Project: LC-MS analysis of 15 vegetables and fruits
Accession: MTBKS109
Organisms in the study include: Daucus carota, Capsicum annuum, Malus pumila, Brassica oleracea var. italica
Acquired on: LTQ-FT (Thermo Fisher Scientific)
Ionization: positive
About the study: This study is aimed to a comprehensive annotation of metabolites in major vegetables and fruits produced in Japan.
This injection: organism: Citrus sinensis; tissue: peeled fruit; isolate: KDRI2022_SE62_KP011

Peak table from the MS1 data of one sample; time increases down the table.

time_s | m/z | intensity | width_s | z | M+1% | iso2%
2892 | 593.150 | 4.1e4 | 33 | - | - | -
2892 | 524.233 | 3.5e4 | 17 | - | - | -
2892 | 161.117 | 3.0e4 | 17 | - | - | -
2892 | 435.258 | 2.6e4 | 18 | - | - | -
2892 | 518.260 | 1.6e4 | 18 | - | - | -
2892 | 642.149 | 1.3e4 | 18 | - | - | -
2892 | 207.159 | 1.1e4 | 33 | - | - | -
2894 | 525.234 | 2.4e4 | 37 | - | - | -
2894 | 683.228 | 1.8e4 | 13 | - | - | -
2896 | 485.238 | 1.0e5 | 21 | 1 | 28 | -
2896 | 520.274 | 7.1e4 | 33 | 1 | 34 | -
2896 | 235.169 | 2.0e4 | 13 | - | - | -
2896 | 411.115 | 1.8e4 | 17 | - | - | -
2904 | 571.239 | 1.0e5 | 22 | - | - | -
2904 | 717.274 | 7.5e4 | 22 | - | - | -
2904 | 967.415 | 4.0e4 | 76 | - | - | -
2904 | 615.791 | 3.2e4 | 66 | - | - | -
2904 | 847.064 | 2.8e4 | 132 | - | - | -
2908 | 484.239 | 1.2e5 | 15 | - | - | -
2908 | 487.232 | 1.1e5 | 19 | 1 | 34 | -
2908 | 750.203 | 1.0e5 | 22 | - | - | -
2908 | 491.226 | 7.0e4 | 19 | - | - | -
2908 | 843.094 | 6.7e4 | 44 | - | - | -
2908 | 634.250 | 6.5e4 | 15 | - | - | -
2908 | 359.185 | 5.9e4 | 19 | - | - | -
2908 | 496.231 | 5.6e4 | 19 | - | - | -
2908 | 719.243 | 4.8e4 | 22 | - | - | -
2908 | 411.216 | 4.6e4 | 22 | - | - | -
2908 | 748.202 | 4.5e4 | 22 | - | - | -
2908 | 437.197 | 3.9e4 | 19 | - | - | -
2908 | 543.280 | 3.6e4 | 22 | - | - | -
2908 | 1124.117 | 3.4e4 | 35 | - | - | -
2908 | 751.770 | 3.2e4 | 97 | - | - | -
2908 | 562.072 | 3.1e4 | 27 | - | - | -
2908 | 795.221 | 3.0e4 | 15 | - | - | -
2908 | 839.161 | 2.9e4 | 39 | - | - | -
2908 | 387.636 | 2.8e4 | 22 | - | - | -
2908 | 676.602 | 1.2e4 | 22 | - | - | -
2912 | 497.214 | 8.9e4 | 22 | - | - | -
2912 | 265.144 | 7.1e4 | 22 | - | - | -
2912 | 964.823 | 6.5e4 | 28 | - | - | -
2912 | 489.194 | 6.0e4 | 15 | - | - | -
2912 | 613.691 | 5.1e4 | 35 | - | - | -
2912 | 733.244 | 4.4e4 | 26 | - | - | -
2912 | 959.685 | 4.3e4 | 35 | - | - | -
2912 | 1120.608 | 4.1e4 | 34 | - | - | -
2915 | 705.327 | 7.8e4 | 15 | - | - | -
2915 | 535.178 | 6.3e4 | 22 | - | - | -
2919 | 551.153 | 4.3e4 | 22 | - | - | -
2919 | 499.220 | 2.7e4 | 35 | - | - | -
2923 | 521.164 | 1.2e5 | 16 | 1 | 30 | -
2923 | 615.229 | 1.1e5 | 19 | 1 | 36 | -
2923 | 439.159 | 9.3e4 | 20 | - | - | -
2923 | 545.128 | 3.0e4 | 15 | - | - | -
2927 | 539.198 | 1.1e5 | 23 | - | - | -
2927 | 580.166 | 6.1e4 | 27 | - | - | -
2927 | 617.243 | 4.7e4 | 27 | - | - | -
2927 | 561.181 | 4.4e4 | 19 | - | - | -
2927 | 525.232 | 3.9e4 | 37 | - | - | -
2927 | 411.113 | 3.6e4 | 23 | - | - | -
2927 | 387.093 | 2.3e4 | 12 | - | - | -
2927 | 541.202 | 1.8e4 | 19 | - | - | -
2931 | 502.266 | 3.7e4 | 19 | - | - | -
2931 | 394.105 | 2.0e4 | 16 | - | - | -
2934 | 225.076 | 5.6e4 | 22 | - | - | -
2934 | 553.214 | 3.8e4 | 19 | - | - | -
2934 | 624.193 | 1.8e4 | 21 | - | - | -
2934 | 376.176 | 1.7e4 | 15 | - | - | -
2938 | 394.185 | 6.2e4 | 25 | - | - | -
2942 | 563.232 | 5.9e4 | 16 | - | - | -
2942 | 419.227 | 3.7e4 | 16 | - | - | -
2942 | 642.239 | 3.6e4 | 13 | - | - | -
2942 | 545.222 | 2.3e4 | 21 | - | - | -
2942 | 846.065 | 2.1e4 | 37 | - | - | -
2942 | 643.259 | 2.1e4 | 24 | - | - | -
2945 | 460.217 | 9.4e4 | 18 | 1 | 26 | -
2945 | 527.212 | 4.7e4 | 21 | - | - | -
2945 | 725.288 | 3.4e4 | 29 | - | - | -
2945 | 488.251 | 1.9e4 | 29 | - | - | -
2945 | 425.178 | 1.6e4 | 24 | - | - | -
2945 | 560.323 | 1.4e4 | 18 | - | - | -
2948 | 834.360 | 1.3e5 | 17 | 1 | 40 | -
2948 | 440.212 | 9.0e4 | 22 | - | - | -
2948 | 657.223 | 5.7e4 | 10 | - | - | -
2948 | 855.286 | 5.0e4 | 13 | - | - | -
2948 | 524.233 | 4.1e4 | 22 | - | - | -
2948 | 161.117 | 3.9e4 | 13 | - | - | -
2948 | 465.172 | 3.3e4 | 10 | - | - | -
2948 | 455.187 | 2.7e4 | 10 | - | - | -
2948 | 405.176 | 2.6e4 | 13 | - | - | -
2950 | 619.307 | 6.3e4 | 15 | - | - | -
2950 | 463.089 | 3.1e4 | 13 | - | - | -
2950 | 561.203 | 2.7e4 | 23 | - | - | -
2950 | 512.235 | 2.1e4 | 10 | - | - | -
2950 | 467.229 | 2.0e4 | 13 | - | - | -
2950 | 562.949 | 1.8e4 | 83 | - | - | -
2952 | 618.236 | 7.3e4 | 15 | - | - | -
2952 | 748.643 | 3.8e4 | 21 | - | - | -
2952 | 539.174 | 2.9e4 | 18 | - | - | -
2955 | 675.749 | 6.6e4 | 55 | - | - | -
2955 | 911.334 | 3.1e4 | 26 | - | - | -
2955 | 521.163 | 3.0e4 | 18 | - | - | -
2955 | 195.065 | 1.6e4 | 76 | - | - | -
2960 | 593.149 | 5.9e4 | 28 | - | - | -
2960 | 263.128 | 3.9e4 | 25 | - | - | -
2960 | 967.425 | 3.0e4 | 50 | - | - | -
2960 | 547.143 | 3.0e4 | 28 | - | - | -
2960 | 281.138 | 2.4e4 | 23 | - | - | -
2964 | 393.102 | 1.1e5 | 69 | - | - | -
2964 | 533.129 | 3.8e4 | 30 | - | - | -
2964 | 199.988 | 8.8e3 | 38 | - | - | -
2968 | 595.164 | 1.2e5 | 20 | 1 | 33 | -
2968 | 489.194 | 7.8e4 | 16 | - | - | -
2968 | 653.169 | 6.5e4 | 22 | 1 | 29 | -
2968 | 503.177 | 5.4e4 | 28 | - | - | -
2968 | 307.102 | 5.3e4 | 24 | - | - | -
2968 | 519.150 | 3.8e4 | 20 | - | - | -
2968 | 580.260 | 3.3e4 | 27 | - | - | -
2968 | 661.232 | 3.3e4 | 17 | - | - | -
2968 | 564.137 | 2.8e4 | 23 | - | - | -
2968 | 512.262 | 2.5e4 | 16 | - | - | -
2968 | 613.203 | 2.2e4 | 34 | - | - | -
2968 | 670.705 | 1.7e4 | 22 | - | - | -
2973 | 553.213 | 8.5e4 | 25 | - | - | -
2973 | 570.238 | 4.3e4 | 23 | - | - | -
2975 | 1109.608 | 1.1e5 | 14 | - | - | -
2975 | 857.268 | 8.8e4 | 18 | - | - | -
2975 | 824.319 | 4.2e4 | 27 | - | - | -
2975 | 629.281 | 3.3e4 | 19 | - | - | -
2975 | 664.317 | 3.1e4 | 23 | - | - | -
2975 | 411.113 | 2.9e4 | 37 | - | - | -
2975 | 556.265 | 1.5e4 | 16 | - | - | -
2979 | 344.149 | 3.6e4 | 17 | - | - | -
2979 | 401.108 | 3.3e4 | 22 | - | - | -
2982 | 559.144 | 1.2e5 | 22 | 1 | 28 | -
2982 | 594.182 | 1.1e5 | 19 | - | - | -
2982 | 253.180 | 6.5e4 | 31 | 1 | 19 | -
2982 | 589.213 | 6.4e4 | 17 | - | - | -
2982 | 383.097 | 5.8e4 | 22 | - | - | -
2982 | 690.296 | 5.3e4 | 19 | - | - | -
2982 | 493.263 | 2.8e4 | 16 | - | - | -
2982 | 326.138 | 2.2e4 | 15 | - | - | -
2982 | 599.137 | 1.7e4 | 17 | - | - | -
2984 | 1124.111 | 2.3e4 | 50 | - | - | -
2984 | 587.290 | 1.5e4 | 42 | - | - | -
2984 | 195.087 | 1.3e4 | 94 | - | - | -
2990 | 615.795 | 2.1e4 | 63 | - | - | -
2992 | 643.259 | 5.0e4 | 35 | - | - | -
2992 | 368.228 | 3.6e4 | 17 | - | - | -
2992 | 572.270 | 3.6e4 | 23 | - | - | -
2992 | 387.092 | 3.3e4 | 28 | - | - | -
2992 | 581.175 | 2.3e4 | 41 | - | - | -
2992 | 757.259 | 1.7e4 | 17 | - | - | -
2992 | 471.198 | 1.3e4 | 26 | - | - | -
2995 | 913.414 | 9.2e4 | 11 | 1 | 52 | -
2995 | 439.196 | 8.9e4 | 18 | 1 | 20 | -
2995 | 473.217 | 7.8e4 | 15 | - | - | -
2995 | 479.188 | 7.5e4 | 21 | - | - | -
2995 | 502.265 | 7.5e4 | 21 | - | - | -
2995 | 495.163 | 5.6e4 | 17 | - | - | -
2995 | 892.410 | 5.0e4 | 15 | - | - | -
2995 | 614.312 | 4.2e4 | 13 | - | - | -
2995 | 467.229 | 3.3e4 | 26 | - | - | -
2995 | 613.691 | 3.2e4 | 104 | - | - | -
2995 | 488.249 | 2.5e4 | 14 | - | - | -
2995 | 411.217 | 2.5e4 | 15 | - | - | -
2995 | 487.180 | 2.2e4 | 18 | - | - | -
2995 | 593.145 | 2.1e4 | 29 | - | - | -
2995 | 236.092 | 1.4e4 | 39 | - | - | -
2998 | 441.173 | 1.2e5 | 24 | - | - | -
2998 | 496.233 | 1.2e5 | 15 | 1 | 26 | -
2998 | 652.296 | 9.6e4 | 21 | 1 | 41 | -
2998 | 614.739 | 6.2e4 | 87 | - | - | -
2998 | 897.371 | 5.9e4 | 15 | - | - | -
2998 | 843.097 | 4.6e4 | 73 | - | - | -
2998 | 748.643 | 4.3e4 | 108 | - | - | -
2998 | 514.137 | 3.2e4 | 16 | - | - | -
2998 | 365.160 | 2.8e4 | 13 | - | - | -
2998 | 464.250 | 2.5e4 | 13 | - | - | -
2998 | 617.253 | 2.2e4 | 28 | - | - | -
2998 | 473.110 | 1.4e4 | 21 | - | - | -
3002 | 457.146 | 6.6e4 | 18 | - | - | -
3002 | 369.081 | 2.9e4 | 31 | - | - | -
3002 | 434.272 | 1.3e4 | 16 | - | - | -
3005 | 441.212 | 7.4e4 | 16 | - | - | -
3005 | 484.239 | 5.9e4 | 18 | - | - | -
3005 | 545.128 | 5.6e4 | 39 | 1 | 33 | -
3005 | 500.220 | 3.7e4 | 15 | - | - | -
3005 | 442.204 | 2.3e4 | 13 | - | - | -
3005 | 627.266 | 1.8e4 | 26 | - | - | -
3008 | 623.161 | 1.1e5 | 18 | 1 | 27 | -
3008 | 325.112 | 1.6e4 | 98 | - | - | -
3011 | 491.118 | 1.1e5 | 44 | 1 | 28 | -
3011 | 636.246 | 9.1e4 | 15 | - | - | -
3013 | 669.274 | 2.1e4 | 16 | - | - | -
3016 | 607.165 | 2.7e4 | 19 | - | - | -
3016 | 508.145 | 2.7e4 | 23 | - | - | -
3016 | 481.206 | 1.9e4 | 13 | - | - | -
3018 | 476.245 | 2.8e4 | 10 | - | - | -
3021 | 557.260 | 1.0e4 | 13 | - | - | -
3024 | 483.224 | 1.9e4 | 25 | - | - | -
3024 | 224.011 | 1.3e4 | 16 | - | - | -
3024 | 563.834 | 1.2e4 | 39 | - | - | -
3026 | 515.252 | 1.1e5 | 12 | - | - | -
3026 | 664.316 | 3.2e4 | 34 | - | - | -
3028 | 517.265 | 1.4e4 | 17 | - | - | -
3030 | 522.290 | 6.5e4 | 15 | - | - | -
3030 | 767.203 | 4.3e4 | 15 | - | - | -
3030 | 964.824 | 3.6e4 | 58 | - | - | -
3030 | 592.296 | 3.6e4 | 18 | - | - | -
3030 | 959.681 | 2.6e4 | 80 | - | - | -
3030 | 508.275 | 2.2e4 | 18 | - | - | -
3030 | 839.172 | 1.9e4 | 43 | - | - | -
3030 | 611.604 | 1.5e4 | 50 | - | - | -
3033 | 675.749 | 6.8e4 | 45 | - | - | -
3033 | 933.369 | 6.1e4 | 15 | 1 | 45 | -
3033 | 289.091 | 1.9e4 | 43 | - | - | -
3033 | 473.112 | 1.2e4 | 21 | - | - | -
3036 | 457.147 | 8.9e4 | 19 | 1 | 19 | -
3036 | 514.137 | 6.2e4 | 17 | - | - | -
3036 | 949.336 | 6.1e4 | 15 | - | - | -
3036 | 837.377 | 5.2e4 | 11 | - | - | -
3036 | 797.209 | 4.4e4 | 13 | - | - | -
3036 | 488.212 | 4.3e4 | 12 | - | - | -
3036 | 365.160 | 3.8e4 | 13 | - | - | -
3036 | 559.146 | 2.5e4 | 21 | - | - | -
3036 | 846.063 | 2.0e4 | 63 | - | - | -
3038 | 553.214 | 7.9e4 | 22 | - | - | -
3038 | 531.152 | 3.0e4 | 38 | - | - | -
3038 | 607.167 | 2.4e4 | 26 | - | - | -
3038 | 847.062 | 1.8e4 | 62 | - | - | -
3038 | 594.186 | 1.7e4 | 26 | - | - | -
3038 | 286.593 | 1.5e4 | 29 | - | - | -
3038 | 383.098 | 1.3e4 | 29 | - | - | -
3038 | 266.233 | 9.0e3 | 46 | - | - | -
3041 | 532.201 | 1.1e5 | 22 | 1 | 26 | -
3041 | 573.217 | 3.4e4 | 12 | - | - | -
3041 | 570.237 | 3.4e4 | 22 | - | - | -
3041 | 537.159 | 3.1e4 | 17 | - | - | -
3041 | 1013.385 | 2.7e4 | 24 | - | - | -
3041 | 553.135 | 2.6e4 | 20 | - | - | -
3045 | 621.289 | 2.6e4 | 18 | - | - | -
3045 | 476.246 | 1.0e4 | 21 | - | - | -
3050 | 629.279 | 6.4e4 | 46 | 1 | 35 | -
3050 | 580.297 | 1.5e4 | 19 | - | - | -
3054 | 991.415 | 1.3e5 | 17 | 1 | 47 | -
3054 | 962.241 | 3.3e4 | 62 | - | - | -
3054 | 626.210 | 2.7e4 | 17 | - | - | -
3054 | 518.260 | 2.3e4 | 19 | - | - | -
3054 | 224.012 | 1.4e4 | 22 | - | - | -
3057 | 645.275 | 7.5e4 | 22 | 1 | 30 | -
3057 | 678.294 | 1.8e4 | 21 | - | - | -
3059 | 643.259 | 6.5e4 | 17 | 1 | 33 | -
3059 | 662.301 | 2.4e4 | 38 | - | - | -
3059 | 653.170 | 1.1e4 | 26 | - | - | -
3064 | 607.237 | 1.0e5 | 18 | 1 | 34 | -
3064 | 253.180 | 4.7e4 | 22 | - | - | -
3067 | 887.281 | 5.5e4 | 16 | - | - | -
3067 | 331.205 | 2.6e4 | 18 | - | - | -
3067 | 520.279 | 1.8e4 | 33 | - | - | -
3071 | 525.228 | 6.7e4 | 25 | - | - | -
3071 | 657.238 | 6.7e4 | 21 | - | - | -
3071 | 681.199 | 4.5e4 | 16 | - | - | -
3071 | 485.237 | 3.6e4 | 16 | - | - | -
3071 | 503.249 | 3.2e4 | 20 | - | - | -
3071 | 469.207 | 3.0e4 | 20 | - | - | -
3071 | 579.169 | 2.9e4 | 16 | - | - | -
3071 | 674.263 | 2.2e4 | 19 | - | - | -
3076 | 368.191 | 1.1e5 | 20 | - | - | -
3076 | 333.154 | 7.4e4 | 20 | - | - | -
3076 | 373.146 | 3.1e4 | 16 | - | - | -
3076 | 446.109 | 3.0e4 | 20 | - | - | -
3076 | 389.121 | 1.8e4 | 16 | - | - | -
3080 | 673.221 | 6.1e4 | 45 | - | - | -
3080 | 204.086 | 2.6e4 | 1464 | - | - | -
3080 | 598.269 | 2.6e4 | 14 | - | - | -
3080 | 562.073 | 1.6e4 | 36 | - | - | -
3080 | 670.705 | 1.5e4 | 25 | - | - | -
3080 | 230.101 | 1.0e4 | 32 | - | - | -
3083 | 607.128 | 4.1e4 | 18 | - | - | -
3083 | 474.233 | 3.3e4 | 14 | - | - | -
3083 | 580.258 | 2.4e4 | 14 | - | - | -
3083 | 593.186 | 2.1e4 | 14 | - | - | -
3083 | 223.132 | 1.9e4 | 18 | - | - | -
3083 | 195.087 | 1.5e4 | 73 | - | - | -
3083 | 207.159 | 1.2e4 | 34 | - | - | -
3083 | 254.102 | 1.1e4 | 70 | - | - | -
3087 | 411.113 | 3.4e4 | 23 | - | - | -
3087 | 196.016 | 1.7e4 | 79 | - | - | -
3087 | 325.210 | 8.4e3 | 14 | - | - | -
3090 | 633.236 | 3.6e4 | 18 | - | - | -
3094 | 325.128 | 1.2e5 | 25 | - | - | -
3094 | 520.273 | 2.0e4 | 64 | - | - | -
3102 | 614.739 | 8.7e4 | 114 | - | - | -
3102 | 962.250 | 6.0e4 | 18 | - | - | -
3102 | 694.116 | 6.0e4 | 24 | - | - | -
3102 | 199.029 | 1.4e4 | 68 | - | - | -
3105 | 617.186 | 1.2e5 | 23 | 1 | 29 | -
3105 | 614.176 | 1.1e5 | 19 | - | - | -
3105 | 1243.312 | 1.1e5 | 19 | - | - | -
3105 | 750.206 | 1.0e5 | 28 | - | - | -
3105 | 612.647 | 9.1e4 | 23 | - | - | -
3105 | 747.090 | 9.0e4 | 28 | - | - | -
3105 | 964.820 | 7.7e4 | 28 | - | - | -
3105 | 911.775 | 7.3e4 | 14 | - | - | -
3105 | 671.963 | 6.8e4 | 23 | - | - | -
3105 | 610.567 | 6.0e4 | 28 | - | - | -
3105 | 665.164 | 6.0e4 | 19 | - | - | -
3105 | 415.139 | 5.5e4 | 19 | - | - | -
3105 | 674.483 | 5.1e4 | 32 | - | - | -
3105 | 577.190 | 5.1e4 | 19 | - | - | -
3105 | 612.230 | 4.7e4 | 21 | - | - | -
3105 | 358.104 | 4.5e4 | 19 | - | - | -
3105 | 596.316 | 4.5e4 | 24 | - | - | -
3105 | 615.791 | 4.4e4 | 33 | - | - | -
3105 | 595.494 | 3.8e4 | 14 | - | - | -
3105 | 119.043 | 3.5e4 | 14 | - | - | -
3105 | 595.937 | 2.4e4 | 15 | - | - | -
3105 | 845.073 | 2.3e4 | 39 | - | - | -
3105 | 595.630 | 2.3e4 | 19 | - | - | -
3105 | 595.972 | 2.2e4 | 14 | - | - | -
3105 | 596.007 | 2.1e4 | 18 | - | - | -
3105 | 595.833 | 1.6e4 | 18 | - | - | -
3108 | 366.091 | 8.5e4 | 23 | - | - | -
3108 | 843.095 | 8.3e4 | 35 | - | - | -
3108 | 633.159 | 7.8e4 | 23 | - | - | -
3108 | 613.692 | 5.5e4 | 33 | - | - | -
3108 | 594.967 | 3.2e4 | 23 | - | - | -
3108 | 751.773 | 2.9e4 | 91 | - | - | -
3108 | 595.698 | 1.5e4 | 14 | - | - | -
3111 | 481.109 | 7.7e4 | 29 | - | - | -
3111 | 618.278 | 1.7e4 | 15 | - | - | -
3117 | 574.214 | 1.0e5 | 18 | - | - | -
3117 | 557.187 | 6.7e4 | 18 | - | - | -
3117 | 563.138 | 3.9e4 | 31 | - | - | -
3122 | 611.197 | 5.6e4 | 16 | - | - | -
3126 | 515.281 | 3.2e4 | 18 | - | - | -
3133 | 567.228 | 3.1e4 | 23 | - | - | -
3133 | 467.229 | 1.5e4 | 30 | - | - | -
3136 | 790.255 | 4.3e4 | 14 | - | - | -
3136 | 198.185 | 2.6e4 | 1051 | - | - | -
3136 | 609.179 | 1.7e4 | 33 | - | - | -
3136 | 230.102 | 8.7e3 | 25 | - | - | -
3140 | 752.337 | 1.1e5 | 17 | 1 | 43 | -
3140 | 598.272 | 2.5e4 | 20 | - | - | -
3140 | 584.253 | 2.1e4 | 25 | - | - | -
3140 | 581.192 | 2.0e4 | 33 | - | - | -
3140 | 303.086 | 1.9e4 | 61 | - | - | -
3145 | 454.227 | 1.1e5 | 22 | - | - | -
3145 | 591.168 | 1.0e5 | 20 | 1 | 22 | -
3145 | 607.131 | 7.9e4 | 22 | - | - | -
3145 | 541.265 | 7.4e4 | 28 | - | - | -
3154 | 543.280 | 6.9e4 | 19 | - | - | -
3154 | 451.144 | 6.9e4 | 18 | - | - | -
3154 | 659.230 | 6.6e4 | 18 | - | - | -
3159 | 409.097 | 9.0e4 | 18 | - | - | -
3159 | 673.222 | 8.3e4 | 140 | - | - | -
3159 | 962.244 | 4.1e4 | 118 | - | - | -
3159 | 616.146 | 3.9e4 | 23 | - | - | -
3159 | 959.679 | 3.1e4 | 92 | - | - | -
3159 | 590.693 | 2.9e4 | 18 | - | - | -
3159 | 797.217 | 2.9e4 | 19 | - | - | -
3168 | 618.273 | 3.8e4 | 24 | - | - | -
3168 | 502.263 | 3.4e4 | 18 | - | - | -
3173 | 635.197 | 7.6e4 | 18 | - | - | -
3173 | 507.220 | 4.5e4 | 22 | - | - | -
3173 | 523.189 | 2.3e4 | 19 | - | - | -
3173 | 455.230 | 2.2e4 | 17 | - | - | -
3173 | 561.196 | 1.5e4 | 49 | - | - | -
3178 | 459.183 | 7.8e4 | 17 | 1 | 36 | -
3178 | 419.191 | 4.4e4 | 31 | - | - | -
3178 | 711.216 | 4.4e4 | 21 | - | - | -
3178 | 723.214 | 3.4e4 | 17 | - | - | -
3178 | 504.281 | 3.4e4 | 17 | - | - | -
3182 | 491.118 | 6.9e4 | 39 | 1 | 21 | -
3182 | 508.144 | 1.8e4 | 31 | - | - | -
3182 | 325.113 | 1.5e4 | 63 | - | - | -
3185 | 611.198 | 3.1e4 | 138 | - | - | -
3185 | 307.102 | 2.5e4 | 25 | - | - | -
3185 | 224.185 | 1.2e4 | 33 | - | - | -
3189 | 207.159 | 5.9e4 | 25 | - | - | -
3189 | 604.268 | 2.2e4 | 21 | - | - | -
3195 | 638.302 | 4.3e4 | 17 | - | - | -
3195 | 967.416 | 2.7e4 | 87 | - | - | -
3195 | 751.771 | 2.1e4 | 105 | - | - | -
3199 | 617.151 | 1.0e5 | 25 | - | - | -
3199 | 1163.413 | 9.5e4 | 17 | - | - | -
3199 | 675.749 | 8.2e4 | 24 | - | - | -
3199 | 608.291 | 7.2e4 | 17 | - | - | -
3199 | 495.207 | 7.2e4 | 21 | - | - | -
3199 | 1179.379 | 7.0e4 | 17 | - | - | -
3199 | 409.097 | 6.4e4 | 21 | - | - | -
3199 | 605.201 | 4.1e4 | 11 | - | - | -
3199 | 616.141 | 3.6e4 | 21 | - | - | -
3199 | 321.606 | 3.1e4 | 16 | - | - | -
3199 | 591.195 | 2.8e4 | 17 | - | - | -
3199 | 789.783 | 1.7e4 | 47 | - | - | -
3199 | 581.183 | 1.1e4 | 25 | - | - | -
3202 | 797.210 | 3.2e4 | 33 | - | - | -
3202 | 846.064 | 2.6e4 | 80 | 1 | 74 | -
